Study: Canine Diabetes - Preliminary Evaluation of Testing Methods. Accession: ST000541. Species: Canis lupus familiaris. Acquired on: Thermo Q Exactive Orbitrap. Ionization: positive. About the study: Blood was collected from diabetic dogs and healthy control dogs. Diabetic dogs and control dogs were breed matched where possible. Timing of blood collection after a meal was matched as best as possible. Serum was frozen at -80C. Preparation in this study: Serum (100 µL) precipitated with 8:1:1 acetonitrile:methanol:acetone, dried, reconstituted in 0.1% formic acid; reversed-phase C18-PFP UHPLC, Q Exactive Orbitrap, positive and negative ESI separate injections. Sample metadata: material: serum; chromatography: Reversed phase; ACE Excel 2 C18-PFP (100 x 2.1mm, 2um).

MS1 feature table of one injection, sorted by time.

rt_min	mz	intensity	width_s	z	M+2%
13.22	92.5031	2.2e5	2	-	-
13.23	167.0124	1.4e6	23	1	-
13.23	124.0867	1.0e6	14	-	-
13.23	89.0081	5.7e5	1	-	-
13.23	110.9892	2.1e5	5	-	-
13.24	99.0138	2.1e5	18	-	-
13.24	396.3309	2.1e5	3	1	-
13.24	89.0081	5.4e5	1	-	-
13.25	454.2917	7.5e5	3	1	5
13.25	82.0221	2.4e5	20	-	-
13.26	528.3074	1.3e6	2	1	8
13.26	89.0081	6.9e5	1	-	-
13.26	283.6305	2.0e5	2	2	-
13.26	100.5100	7.1e5	24	-	-
13.26	508.3387	5.1e5	4	-	-
13.26	273.2415	4.3e5	2	1	-
13.27	255.2310	1.3e6	2	1	-
13.29	130.5215	7.6e5	24	-	-
13.29	91.0084	2.7e5	7	-	-
13.29	91.0274	2.4e5	11	-	-
13.29	103.0500	2.1e5	354	-	-
13.29	110.9888	2.1e5	3	-	-
13.30	181.9879	3.3e5	23	-	-
13.30	116.5240	3.1e5	22	-	-
13.30	352.3072	2.2e5	3	1	-
13.30	302.3044	6.8e5	3	1	-
13.31	89.0081	6.1e5	2	-	-
13.31	92.5031	2.3e5	7	-	-
13.31	193.5035	2.1e5	22	-	-
13.32	91.0082	2.5e5	1	-	-
13.32	113.5179	3.7e5	24	-	-
13.33	546.3540	6.7e5	3	1	-
13.33	223.9877	4.2e5	76	1	-
13.33	313.6401	7.7e5	3	2	-
13.34	304.6538	6.8e5	3	2	-
13.34	312.6402	3.3e5	2	2	-
13.34	314.6379	3.1e5	3	2	-
13.34	89.0081	5.8e5	6	-	-
13.34	592.3360	3.9e5	2	1	-
13.34	308.2785	2.1e5	4	1	-
